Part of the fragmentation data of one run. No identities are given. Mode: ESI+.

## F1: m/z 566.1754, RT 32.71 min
mz:
549.7708, 548.5677, 547.5853, 521.2826, 520.6401, 512.5214, 507.6562, 506.3269, 505.6158, 503.3119, 490.2462, 478.2610, 476.5307, 470.0947, 466.3545, 465.3631, 461.2879, 436.4752, 397.4294, 383.1895, 379.6904, 372.1314, 371.0846, 369.4285, 364.2567, 357.2055, 353.6627, 341.1246, 299.1342, 297.9043, 297.0607, 285.8531, 281.1312, 253.2067, 223.0639, 184.0507
INTENSITY:
80, 484, 142, 999, 216, 52, 91, 46, 55, 191, 32, 63, 24, 27, 45, 25, 46, 38, 28, 28, 42, 261, 165, 87, 24, 33, 30, 29, 86, 50, 71, 35, 195, 73, 46, 35

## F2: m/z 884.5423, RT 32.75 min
mz:
797.5044, 784.5120, 722.4207, 650.7238, 567.2227, 513.2333, 465.2390, 399.2510, 348.8618, 338.7158, 185.9945, 184.0732, 124.9366
INTENSITY:
999, 31, 30, 32, 29, 178, 43, 39, 24, 31, 26, 413, 26

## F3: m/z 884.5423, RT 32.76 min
mz:
867.5432, 866.6041, 852.6764, 848.5575, 841.5494, 840.5518, 828.9133, 826.6587, 798.5802, 797.6261, 796.9261, 699.5897, 624.6282
INTENSITY:
49, 174, 23, 47, 20, 21, 25, 24, 21, 999, 40, 160, 32

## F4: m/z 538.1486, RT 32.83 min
mz:
478.8602, 448.4324, 419.8543, 417.0351, 416.0357, 415.0339, 381.8943, 361.0261, 346.9751, 345.9744, 344.9740, 343.0159, 328.9616, 324.2785, 322.9171, 301.0592, 300.0621, 299.0619, 283.0484, 282.0527, 281.0511, 225.0446, 223.0641, 221.0845, 184.0733, 167.0555, 164.8070, 151.0414, 149.0448, 124.9994, 119.1551, 104.1071
INTENSITY:
34, 22, 75, 429, 63, 48, 22, 103, 176, 36, 52, 69, 35, 26, 25, 402, 179, 485, 380, 146, 372, 45, 218, 82, 178, 85, 21, 119, 485, 43, 24, 999

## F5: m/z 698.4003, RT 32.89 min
mz:
683.3664, 681.5461, 680.5250, 657.0208, 654.5501, 653.2073, 640.6053, 638.4802, 635.4725, 634.6586, 624.3142, 622.4537, 617.5070, 611.6287, 600.5338, 599.5106, 595.4403, 592.1810, 574.6157, 569.6748, 557.6316, 551.0438, 536.2617, 533.0140, 513.4129, 491.1707, 412.2005, 369.0961, 356.2856, 353.1413, 337.3393, 333.2988, 307.3317, 295.0708, 221.1056, 184.0538
INTENSITY:
107, 557, 924, 92, 169, 617, 167, 293, 457, 94, 179, 209, 202, 157, 999, 109, 114, 166, 303, 99, 220, 121, 141, 106, 144, 101, 94, 236, 93, 157, 122, 112, 119, 111, 133, 109

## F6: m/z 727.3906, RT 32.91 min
mz:
710.5439, 709.5822, 708.7456, 671.4875, 670.4368, 669.4072, 668.6287, 667.5255, 664.6594, 654.4882, 653.8489, 633.5933, 629.5813, 615.4406, 607.7146, 586.5857, 506.1928
INTENSITY:
30, 214, 32, 62, 21, 999, 71, 34, 32, 278, 60, 31, 330, 25, 41, 81, 20

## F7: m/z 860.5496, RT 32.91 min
mz:
827.7099, 773.5069, 713.0884, 686.4163, 523.5594, 489.2345, 360.2274, 341.3057, 285.1792, 235.2511, 225.9250, 207.9977, 184.0730, 180.0053, 167.9792, 120.9660, 115.9999, 105.0773, 99.8622, 94.9337
INTENSITY:
55, 310, 68, 59, 57, 86, 63, 67, 64, 67, 65, 999, 925, 55, 69, 425, 53, 62, 59, 58

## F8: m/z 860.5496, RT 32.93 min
mz:
843.5991, 842.5596, 828.7025, 825.5577, 824.6650, 816.7144, 810.5709, 801.5939, 798.4222, 797.6445, 792.6848, 775.5034, 773.6389, 772.6660, 762.7335, 755.8590, 734.4685, 730.3733, 722.5698, 720.6445, 719.5685, 704.4862, 675.6223, 673.6879, 665.5770, 657.6498, 653.6985, 652.9695, 600.3959, 576.4832, 341.3766, 208.0666
INTENSITY:
58, 438, 84, 26, 76, 37, 181, 66, 22, 32, 27, 35, 502, 46, 160, 35, 38, 22, 27, 24, 65, 22, 999, 41, 23, 43, 147, 26, 21, 36, 33, 70

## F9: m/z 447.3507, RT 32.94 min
mz:
417.1575, 396.9453, 391.1064, 361.0976, 361.0253, 339.2846, 335.0443, 293.1418, 279.1698, 259.0128, 255.0772, 245.0936, 236.1365, 207.9659, 189.0311, 165.0305, 149.0453, 149.0233, 147.1167, 147.0204, 117.0100
INTENSITY:
54, 40, 413, 82, 60, 48, 267, 50, 41, 462, 118, 379, 40, 35, 336, 153, 63, 338, 175, 521, 999

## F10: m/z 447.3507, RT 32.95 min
mz:
431.0946, 430.2957, 429.4239, 417.1441, 411.2849, 402.3735, 392.0646, 391.1194, 387.3760, 384.3754, 366.2902, 362.9502, 357.1566, 343.0579, 335.1552, 307.1414, 289.0461, 255.1146, 253.1713, 245.3041, 167.0732, 149.0001, 141.0738, 99.0836
INTENSITY:
810, 83, 214, 85, 32, 50, 50, 854, 40, 31, 29, 21, 37, 36, 35, 416, 999, 21, 21, 23, 40, 41, 644, 200

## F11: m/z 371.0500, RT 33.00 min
mz:
371.0548, 355.0700, 353.0440, 329.0076, 310.9970, 285.0098, 268.9499, 195.0360, 192.8974, 159.0150, 116.9681
INTENSITY:
59, 48, 46, 113, 97, 37, 83, 999, 21, 28, 151

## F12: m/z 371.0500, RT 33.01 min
mz:
355.8767, 355.0415, 354.1494, 353.0226, 352.4099, 328.9601, 326.2197, 325.3785, 310.9415, 294.9895, 268.7907, 259.0980, 241.1399, 194.9559, 146.9512, 128.9298
INTENSITY:
30, 999, 23, 107, 23, 552, 23, 23, 52, 62, 35, 227, 100, 122, 75, 56

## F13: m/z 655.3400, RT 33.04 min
mz:
655.3419, 449.1752, 448.1728, 447.1696, 419.1646, 418.1620, 417.1596, 403.2136, 402.2111, 393.1124, 392.1106, 391.1070, 385.2047, 384.2020, 383.1991, 363.1011, 362.1000, 361.0990, 355.1937, 354.1910, 353.1883, 325.1829, 324.1793, 323.1759, 247.1001, 246.0968, 245.0934, 241.0633, 189.0313, 147.0204, 119.0852, 118.0135, 117.0100, 109.1014, 105.0700, 95.0854
INTENSITY:
999, 538, 430, 169, 79, 82, 34, 57, 59, 166, 207, 108, 87, 117, 51, 24, 37, 30, 153, 237, 119, 32, 69, 36, 34, 80, 75, 43, 40, 32, 26, 35, 139, 26, 27, 41

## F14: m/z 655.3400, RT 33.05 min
mz:
639.2324, 638.3755, 637.5660, 625.3245, 599.3776, 449.1725, 448.1619, 447.1422, 419.2213, 418.1626, 403.2208, 402.2260, 393.0785, 392.0743, 391.0746, 385.1826, 384.2336, 371.2285, 370.2410, 355.2861, 354.1292, 353.1454, 341.2035, 325.2057
INTENSITY:
24, 40, 55, 24, 65, 999, 820, 355, 44, 23, 32, 27, 137, 219, 125, 43, 23, 54, 28, 39, 61, 24, 25, 21

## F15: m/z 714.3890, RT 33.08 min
mz:
669.3309, 613.2684, 557.2059, 369.1826, 353.1888, 313.1197, 283.1100, 245.0936, 184.0735, 181.0259
INTENSITY:
792, 999, 385, 635, 22, 156, 50, 42, 32, 57

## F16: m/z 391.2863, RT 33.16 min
mz:
373.2180, 346.3083, 279.9372, 279.0986, 260.9828, 166.9387, 148.9562, 113.0825, 71.0952
INTENSITY:
40, 21, 38, 966, 206, 188, 999, 343, 135

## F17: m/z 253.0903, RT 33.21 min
mz:
236.1471, 235.1400, 217.1989, 211.7817, 210.9476, 209.1178, 208.0775, 207.1449, 197.1446, 195.8275, 195.0089, 193.0608, 191.9825, 188.9816, 179.1519, 177.1363, 175.0226, 171.1401, 169.0303, 149.1602, 143.1752, 135.1535, 125.0218, 123.0508, 113.1531
INTENSITY:
30, 999, 210, 23, 773, 30, 25, 195, 147, 27, 741, 219, 25, 20, 50, 30, 48, 35, 99, 32, 25, 45, 23, 22, 27

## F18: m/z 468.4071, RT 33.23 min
mz:
451.3646, 450.4055, 433.4955, 423.2945, 410.3127, 405.3235, 391.3148, 135.0338
INTENSITY:
176, 155, 30, 999, 27, 83, 297, 860

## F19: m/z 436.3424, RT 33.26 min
mz:
436.3468, 244.0658, 210.9489, 196.0695, 167.0031, 153.0559, 149.0231, 145.8438, 129.8424, 109.9193, 100.1122, 98.9843, 97.0642
INTENSITY:
85, 66, 93, 53, 59, 82, 473, 53, 57, 56, 999, 489, 52

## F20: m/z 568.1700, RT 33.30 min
mz:
560.1799, 551.6296, 550.3870, 538.2465, 534.6949, 532.9353, 526.6517, 525.3669, 524.3268, 523.5356, 522.8649, 519.1878, 510.4996, 508.2630, 505.4302, 494.1759, 491.7539, 487.4666, 481.3669, 477.4829, 450.4279, 446.2811, 433.4218, 427.3338, 408.4117, 371.1918, 368.2212, 365.4500, 364.4455, 361.4074, 339.9747, 324.1855, 321.2922, 273.7758, 225.0951, 165.1585
INTENSITY:
55, 125, 445, 68, 57, 81, 48, 42, 40, 999, 371, 423, 84, 323, 858, 121, 73, 118, 114, 106, 44, 41, 40, 54, 45, 145, 51, 62, 66, 52, 62, 43, 46, 64, 88, 62

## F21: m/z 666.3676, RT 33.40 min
mz:
621.3102, 565.2478, 509.1849, 453.1228, 433.1539, 335.1770, 279.1146, 271.2058, 223.0518, 215.1430
INTENSITY:
999, 123, 399, 87, 62, 102, 89, 68, 38, 28

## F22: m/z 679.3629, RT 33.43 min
mz:
662.5559, 661.5062, 660.7350, 643.5161, 634.6675, 633.6803, 631.4288, 630.5223, 623.4512, 622.3984, 621.5128, 620.8777, 619.4612, 617.6264, 606.1240, 591.3492, 559.3660, 549.3864, 524.4941, 505.4438, 494.3467, 491.4254, 490.2155, 484.4257, 480.8564, 423.2943, 410.2150, 381.0231, 371.0261, 341.2945, 311.0022, 297.0550, 289.1219, 265.2338, 209.0832, 184.0520
INTENSITY:
712, 999, 319, 244, 163, 287, 68, 83, 201, 107, 358, 196, 226, 82, 682, 210, 123, 268, 73, 81, 213, 137, 90, 71, 73, 79, 240, 169, 89, 118, 79, 125, 79, 92, 72, 167

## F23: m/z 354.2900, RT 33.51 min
mz:
337.2440, 336.3576, 309.3223, 266.9674, 175.0465, 103.0262
INTENSITY:
350, 99, 54, 167, 674, 999

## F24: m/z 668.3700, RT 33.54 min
mz:
623.3165, 622.3137, 567.2509, 566.2505, 511.1909, 510.1887, 509.1848, 455.1271, 454.1277, 453.1213, 435.1583, 434.1575, 433.1501, 337.1827, 336.1820, 335.1773, 281.1213, 280.1175, 279.1141, 272.2079, 271.2053, 223.0517
INTENSITY:
999, 96, 92, 26, 276, 180, 31, 48, 49, 21, 49, 48, 23, 33, 21, 35, 28, 43, 53, 34, 28, 45

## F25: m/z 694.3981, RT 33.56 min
mz:
677.5817, 676.5900, 675.6365, 658.4952, 650.6420, 649.5841, 648.5453, 641.4053, 638.3017, 636.6154, 634.2985, 631.6766, 630.8426, 622.3878, 621.3611, 617.7437, 615.6976, 613.6525, 606.1548, 596.3331, 579.6316, 564.3608, 561.6620, 551.5980, 550.7667, 529.0161, 509.5347, 478.4553, 449.3372, 415.5088, 407.1253, 398.1487, 336.2848, 329.2101, 315.2352, 184.1209
INTENSITY:
87, 361, 138, 90, 39, 120, 46, 52, 57, 67, 55, 170, 63, 102, 999, 70, 46, 53, 73, 53, 73, 46, 62, 588, 75, 44, 146, 47, 59, 36, 45, 82, 37, 61, 48, 200

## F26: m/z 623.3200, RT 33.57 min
mz:
567.3409, 566.3409, 510.2943, 509.2723, 454.2606, 453.1845, 435.1950, 434.2155, 433.2656, 378.1505, 377.1498, 352.2258, 351.2509, 321.0586, 296.1471, 295.1415, 280.1450, 279.1387, 239.0529, 223.0605
INTENSITY:
49, 203, 166, 58, 77, 42, 172, 999, 694, 107, 121, 73, 50, 53, 47, 45, 37, 43, 38, 37

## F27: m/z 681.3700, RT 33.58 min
mz:
664.5753, 663.4549, 662.5599, 649.3780, 646.3743, 638.4113, 637.4393, 636.5883, 635.5550, 633.4198, 623.7175, 622.3907, 621.5711, 619.4975, 618.5850, 617.4919, 608.1511, 607.3701, 606.6260, 600.2529, 583.5485, 582.4971, 576.5985, 565.4382, 539.3909, 538.5114, 496.5130, 433.7921, 414.1428, 397.2531, 395.4128, 369.2397, 358.2083, 341.3470, 333.3581, 315.2535
INTENSITY:
107, 669, 219, 139, 84, 67, 83, 94, 222, 65, 72, 999, 753, 63, 264, 199, 60, 111, 133, 85, 137, 68, 83, 93, 111, 76, 208, 73, 79, 71, 216, 63, 78, 144, 58, 80

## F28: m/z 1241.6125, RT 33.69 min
mz:
1223.7665, 1219.9586, 1156.5735, 1123.4817, 1099.8909, 747.5802, 643.2046, 621.4134, 509.2424, 453.1528, 279.1373
INTENSITY:
52, 212, 31, 32, 96, 42, 112, 999, 64, 64, 109

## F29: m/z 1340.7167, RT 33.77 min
mz:
1322.7200, 1298.5793, 1280.6691, 1279.2659, 1258.3809, 1254.5160, 1218.0934, 1150.5741, 1001.4739, 925.2213, 866.4791, 863.7800, 860.6191, 765.4294, 725.4391, 720.3442, 719.3366, 648.3533, 601.3712, 515.1914
INTENSITY:
268, 121, 41, 101, 99, 68, 79, 53, 40, 151, 91, 75, 83, 38, 43, 999, 877, 30, 53, 48

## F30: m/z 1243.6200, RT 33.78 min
mz:
1214.2178, 1167.5085, 1138.9695, 1127.4133, 1055.2126, 1001.5845, 994.9375, 979.5870, 977.6212, 967.7844, 959.4437, 936.6600, 932.7850, 917.5205, 811.5624, 756.9263, 753.7250, 623.3848, 622.3735, 621.4310, 580.1165, 566.1738, 549.5107, 535.1819, 509.3883, 506.1502, 321.1557
INTENSITY:
35, 33, 46, 114, 40, 53, 68, 59, 38, 54, 35, 99, 65, 36, 65, 89, 22, 999, 945, 823, 121, 60, 150, 122, 74, 41, 76

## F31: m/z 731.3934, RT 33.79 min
mz:
715.7296, 714.6394, 713.7222, 690.0770, 687.5696, 686.3304, 675.3517, 673.5502, 671.2479, 670.6426, 668.3844, 655.3193, 650.5112, 646.4451, 633.5951, 630.2774, 626.1570, 590.6594, 557.4792, 546.4766, 545.4745, 526.0201, 523.2310, 482.1184, 481.3907, 466.1379, 446.1091, 440.4484, 429.3350, 384.1447, 372.2216, 369.2161, 367.3198, 365.3530, 364.1574, 183.9891
INTENSITY:
61, 199, 999, 51, 88, 305, 197, 175, 69, 70, 91, 89, 55, 197, 336, 66, 46, 233, 52, 175, 58, 111, 78, 77, 250, 82, 61, 50, 67, 50, 49, 47, 76, 57, 82, 998

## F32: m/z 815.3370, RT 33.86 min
mz:
798.5920, 797.7698, 780.6753, 771.4370, 756.5192, 753.4847, 739.6201, 675.5829, 674.5746, 673.7573, 657.6002, 643.2245, 632.4532, 631.6033, 630.6239, 629.5480, 621.6064, 461.3236, 341.3246, 337.2310, 195.9141, 194.9525, 184.9287, 183.9919
INTENSITY:
590, 156, 35, 40, 21, 21, 40, 169, 78, 20, 37, 33, 26, 999, 355, 72, 74, 24, 30, 375, 181, 704, 28, 445

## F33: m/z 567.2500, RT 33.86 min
mz:
567.2531, 511.1909, 510.1883, 455.1282, 454.1256, 453.1203, 399.0654, 398.0656, 379.0973, 378.0938, 377.0910, 337.1835, 336.1785, 335.1771, 321.0229, 281.1190, 280.1177, 279.1146, 273.2116, 272.2091, 271.2063, 244.1756, 242.0669, 241.0625, 231.0794, 225.0564, 224.0551, 223.0516, 217.1492, 216.1461, 215.1428, 213.1626, 160.0836, 159.0800, 148.1195, 147.1173
INTENSITY:
999, 678, 135, 359, 232, 30, 79, 64, 172, 197, 54, 111, 70, 40, 35, 165, 273, 178, 264, 286, 179, 45, 39, 44, 36, 137, 338, 393, 123, 257, 213, 32, 89, 104, 31, 32

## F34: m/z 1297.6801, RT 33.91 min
mz:
1279.9170, 1261.6897, 1241.5444, 1237.5624, 1223.7870, 1212.7495, 1156.7682, 1059.0925, 1035.8070, 1019.5930, 957.6295, 929.0419, 901.5435, 877.8987, 861.3849, 842.7728, 834.7877, 813.2880, 782.5803, 779.9471, 771.6046, 707.6099, 692.5196, 678.1697, 675.2988, 660.3608, 633.3775, 565.2045, 405.7491
INTENSITY:
795, 55, 999, 298, 313, 259, 139, 70, 156, 113, 50, 89, 140, 122, 106, 56, 219, 137, 65, 80, 118, 251, 196, 131, 104, 142, 178, 203, 173

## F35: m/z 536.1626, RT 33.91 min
mz:
449.1486, 415.0366, 393.0869, 359.0285, 355.0683, 344.9760, 341.0176, 326.9652, 299.0617, 281.0511, 239.0947, 227.0467, 225.0425, 223.0633, 221.0840, 167.0552, 149.0448, 147.0656
INTENSITY:
54, 352, 71, 144, 29, 279, 105, 77, 999, 802, 56, 21, 50, 102, 124, 112, 637, 61

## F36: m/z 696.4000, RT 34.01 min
mz:
679.5690, 678.5162, 662.5507, 652.6018, 651.4979, 646.5198, 640.7256, 637.3616, 636.3705, 633.4694, 624.3677, 623.3906, 622.3680, 621.4079, 615.5857, 611.4305, 603.4254, 598.6362, 595.3102, 591.3300, 576.6717, 563.2403, 553.6903, 511.3942, 510.3566, 491.1346, 468.3047, 412.1862, 406.1794, 397.3594, 341.3644, 335.2900, 305.3481, 195.1056, 164.0089, 151.1606
INTENSITY:
284, 543, 77, 55, 245, 81, 40, 70, 54, 153, 48, 390, 175, 999, 114, 81, 45, 307, 110, 40, 74, 49, 47, 514, 65, 46, 47, 69, 83, 85, 63, 72, 63, 50, 52, 45

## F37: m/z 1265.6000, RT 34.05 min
mz:
645.2909, 644.3130, 643.3025
INTENSITY:
603, 999, 621

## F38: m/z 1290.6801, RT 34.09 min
mz:
1273.9993, 1272.7706, 1232.6035, 1230.5796, 1216.5953, 1205.5682, 1203.8893, 1186.9995, 1155.9547, 1128.5387, 1097.3783, 1034.4639, 1026.2856, 1024.9666, 1020.9965, 1008.5762, 1006.4792, 956.7125, 936.3484, 935.5994, 930.4879, 929.4575, 899.4248, 894.3423, 880.4766, 866.3472, 858.6167, 851.3236, 806.6276, 686.1078, 653.3557, 638.3524, 625.6240, 621.4202, 403.3385
INTENSITY:
265, 408, 393, 871, 659, 735, 214, 553, 693, 999, 338, 266, 174, 416, 173, 540, 625, 365, 99, 254, 287, 639, 402, 294, 215, 126, 799, 225, 389, 278, 483, 307, 438, 419, 150

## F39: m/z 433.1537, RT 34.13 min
mz:
377.7396, 377.0812, 335.1612, 322.9180, 320.9950, 279.0645, 244.9524, 222.9756, 215.0695, 158.9857
INTENSITY:
58, 999, 35, 55, 317, 198, 112, 63, 72, 22

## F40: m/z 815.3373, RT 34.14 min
mz:
630.5522, 207.9978, 195.0358, 185.0771, 184.0731, 116.9680
INTENSITY:
37, 34, 974, 34, 999, 358

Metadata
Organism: Mus musculus
Acquired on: LTQ Orbitrap Velos
Run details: material: lung; time: 7 days; method: lipidomics LC-MS/MS positive mode, LTQ Orbitrap Velos
Dataset: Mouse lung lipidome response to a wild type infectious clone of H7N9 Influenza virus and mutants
